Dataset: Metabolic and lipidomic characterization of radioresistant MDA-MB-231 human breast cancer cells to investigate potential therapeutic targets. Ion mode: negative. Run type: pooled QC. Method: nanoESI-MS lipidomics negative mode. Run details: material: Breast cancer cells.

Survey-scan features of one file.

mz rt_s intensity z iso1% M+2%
762.6 13 4.2e3 1 62 -
693.5 13 3.4e3 - - -
776.5 13 3.3e3 - - -
560.6 13 6.4e3 - - -
580.0 13 4.6e3 - - -
549.1 13 4.0e3 - - -
569.4 13 3.6e3 - - -
1086.4 13 3.5e3 - - -
837.6 13 3.3e3 - - -
596.2 13 7.4e3 - - -
746.6 13 3.8e3 - - -
1064.4 13 3.7e3 - - -
600.5 13 3.2e3 - - -
1062.4 13 3.1e3 - - -
721.7 13 3.0e3 - - -
548.3 13 2.8e3 - - -
615.7 13 5.4e3 - - -
719.6 13 4.8e3 - - -
819.4 13 4.3e3 - - -
551.0 13 3.9e3 - - -
550.1 13 3.9e3 - - -
1068.1 13 3.7e3 - - -
550.4 13 3.7e3 - - -
1041.7 13 3.5e3 - - -
625.9 13 3.4e3 - - -
811.8 13 2.9e3 1 69 -
599.0 13 2.8e3 - - -
749.5 13 3.8e3 - - -
623.9 13 3.1e3 - - -
816.4 13 2.9e3 - - -
863.6 13 6.8e3 - - -
784.0 13 4.4e3 - - -
722.5 13 3.1e3 - - -
560.7 13 7.3e3 - - -
539.1 13 6.9e3 - - -
566.6 13 6.4e3 - - -
618.0 13 4.3e3 - - -
632.3 13 3.9e3 - - -
844.4 13 3.7e3 - - -
792.4 13 3.1e3 - - -
834.7 13 3.1e3 - - -
605.3 13 3.0e3 - - -
732.3 13 2.8e3 - - -
718.6 14 5.1e3 - - -
538.7 14 4.9e3 - - -
805.5 14 3.9e3 - - -
627.0 14 3.0e3 - - -
568.2 14 6.1e3 - - -
510.8 14 4.9e3 - - -
567.2 14 4.6e3 - - -
789.7 14 4.9e3 - - -
539.5 14 4.5e3 - - -
593.2 14 4.2e3 - - -
774.5 14 4.2e3 - - -
640.0 14 3.3e3 - - -
834.3 14 3.2e3 - - -
1069.3 14 3.1e3 1 79 -
911.5 14 2.8e3 - - -
588.4 14 4.6e3 - - -
556.3 14 3.2e3 - - -
600.0 14 3.1e3 - - -
579.6 14 2.9e3 - - -
575.4 14 2.8e3 - - -
884.6 14 2.8e3 - - -
773.7 14 2.8e3 - - -
591.2 14 4.8e3 - - -
759.2 14 4.7e3 - - -
1063.1 14 3.7e3 - - -
749.6 14 3.6e3 - - -
1038.4 14 3.3e3 - - -
626.2 14 3.0e3 - - -
640.7 14 2.8e3 - - -
609.9 14 7.2e3 - - -
587.9 14 5.9e3 - - -
808.6 14 5.4e3 - - -
833.5 14 3.9e3 - - -
634.0 14 3.1e3 - - -
820.5 14 3.0e3 - - -
567.9 14 5.7e3 - - -
1013.5 14 3.4e3 1 90 -
1012.6 14 3.4e3 - - -
589.8 14 4.7e3 - - -
784.5 14 4.4e3 - - -
776.6 14 3.9e3 - - -
550.9 14 3.5e3 - - -
621.1 14 2.9e3 - - -
758.2 15 6.5e3 - - -
748.6 15 5.7e3 - - -
883.5 15 4.6e3 - - -
832.0 15 4.2e3 - - -
639.9 15 3.5e3 - - -
611.3 15 6.5e3 - - -
609.3 15 6.4e3 - - -
612.9 15 5.8e3 - - -
1042.7 15 3.1e3 - - -
835.6 15 5.9e3 1 47 -
776.5 15 3.6e3 - - -
510.0 15 3.4e3 - - -
1042.8 15 3.2e3 - - -
766.5 15 3.0e3 1 77 -
